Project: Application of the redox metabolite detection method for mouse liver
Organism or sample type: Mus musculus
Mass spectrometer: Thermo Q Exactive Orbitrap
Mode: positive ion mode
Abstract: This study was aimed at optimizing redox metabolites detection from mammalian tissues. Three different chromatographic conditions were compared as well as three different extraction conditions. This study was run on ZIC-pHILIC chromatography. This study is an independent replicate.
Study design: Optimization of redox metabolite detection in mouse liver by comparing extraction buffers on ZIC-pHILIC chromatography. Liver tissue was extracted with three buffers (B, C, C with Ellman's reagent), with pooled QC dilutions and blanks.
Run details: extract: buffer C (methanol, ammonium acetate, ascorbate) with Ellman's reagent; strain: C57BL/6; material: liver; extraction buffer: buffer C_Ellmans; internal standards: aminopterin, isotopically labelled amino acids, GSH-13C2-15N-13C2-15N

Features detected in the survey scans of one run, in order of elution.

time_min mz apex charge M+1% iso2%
9.28 191.074 2.4e5 - - -
9.28 130.059 1.5e5 - - -
9.28 583.115 1.3e5 - - -
9.28 369.428 1.0e5 - - -
9.28 116.053 8.6e4 - - -
9.28 126.091 6.9e4 - - -
9.28 73.901 6.8e4 - - -
9.28 538.163 6.5e4 - - -
9.28 160.108 5.6e4 - - -
9.28 207.124 4.7e4 - - -
9.30 73.789 2.3e5 - - -
9.30 119.090 1.9e5 - - -
9.30 428.036 1.9e5 - - -
9.30 147.058 1.1e5 - - -
9.30 151.048 1.1e5 - - -
9.30 163.116 9.8e4 - - -
9.30 610.182 8.6e4 - - -
9.30 143.082 8.1e4 - - -
9.30 240.079 7.9e4 - - -
9.30 394.352 6.8e4 - - -
9.30 322.295 4.6e4 - - -
9.33 128.082 1.4e5 - - -
9.33 304.175 8.3e4 - - -
9.33 140.082 7.4e4 - - -
9.33 409.183 6.0e4 - - -
9.33 684.202 5.5e4 - - -
9.33 139.098 5.3e4 - - -
9.33 340.160 5.1e4 - - -
9.33 168.113 5.0e4 - - -
9.33 177.055 4.4e4 - - -
9.35 235.129 2.8e5 - - -
9.35 177.123 2.0e5 - - -
9.35 169.986 1.9e5 - - -
9.35 248.149 1.7e5 - - -
9.35 184.181 1.6e5 - - -
9.35 822.308 1.4e5 - - -
9.35 333.564 1.2e5 - - -
9.35 811.112 1.2e5 - - -
9.35 87.055 1.1e5 - - -
9.35 434.334 1.1e5 - - -
